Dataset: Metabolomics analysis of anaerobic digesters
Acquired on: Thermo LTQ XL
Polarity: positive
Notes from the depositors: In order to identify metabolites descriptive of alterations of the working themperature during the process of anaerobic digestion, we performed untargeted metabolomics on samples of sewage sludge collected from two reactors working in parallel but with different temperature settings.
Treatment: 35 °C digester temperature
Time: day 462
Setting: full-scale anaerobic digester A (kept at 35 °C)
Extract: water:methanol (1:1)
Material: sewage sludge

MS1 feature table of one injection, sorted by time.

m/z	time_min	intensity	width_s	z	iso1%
398.004	22.76	8.5e3	11	-	-
146.095	22.79	8.3e3	8	-	-
77.071	22.79	8.2e3	25	-	-
83.060	22.81	8.0e3	18	-	-
164.140	22.82	2.3e4	14	-	-
224.128	22.82	1.1e4	28	-	-
267.172	22.82	9.3e3	43	-	-
286.106	22.84	2.3e4	15	-	-
172.152	22.84	8.8e3	25	-	-
104.107	22.84	8.6e3	23	-	-
123.091	22.85	2.7e5	15	-	-
164.079	22.85	2.3e4	12	-	-
458.347	22.85	9.4e3	71	-	-
166.106	22.87	3.0e5	31	-	-
268.097	22.87	2.5e4	18	-	-
183.047	22.87	9.0e3	26	-	-
164.081	22.88	1.8e4	8	-	-
286.107	22.90	2.7e4	13	-	-
325.072	22.90	2.2e4	6	-	-
330.336	22.90	1.1e4	7	-	-
286.097	22.90	9.4e3	15	-	-
164.130	22.90	9.0e3	31	-	-
164.094	22.91	1.1e4	17	-	-
164.124	22.93	1.3e4	8	-	-
74.096	22.94	1.4e5	12	-	-
101.071	22.94	4.0e4	74	-	-
325.073	22.94	2.5e4	15	-	-
81.987	22.94	2.0e4	25	-	-
164.126	22.94	1.5e4	8	-	-
288.117	22.96	1.9e4	5	-	-
286.128	22.96	9.8e3	24	-	-
201.026	22.97	8.0e3	15	-	-
164.079	22.99	1.5e4	10	-	-
358.368	22.99	1.2e4	5	-	-
482.405	22.99	7.7e3	21	-	-
222.163	22.99	7.7e3	10	-	-
165.115	23.00	2.1e4	35	-	-
164.107	23.03	1.0e5	17	-	-
114.091	23.03	2.2e4	6	-	-
309.095	23.03	7.9e3	10	-	-
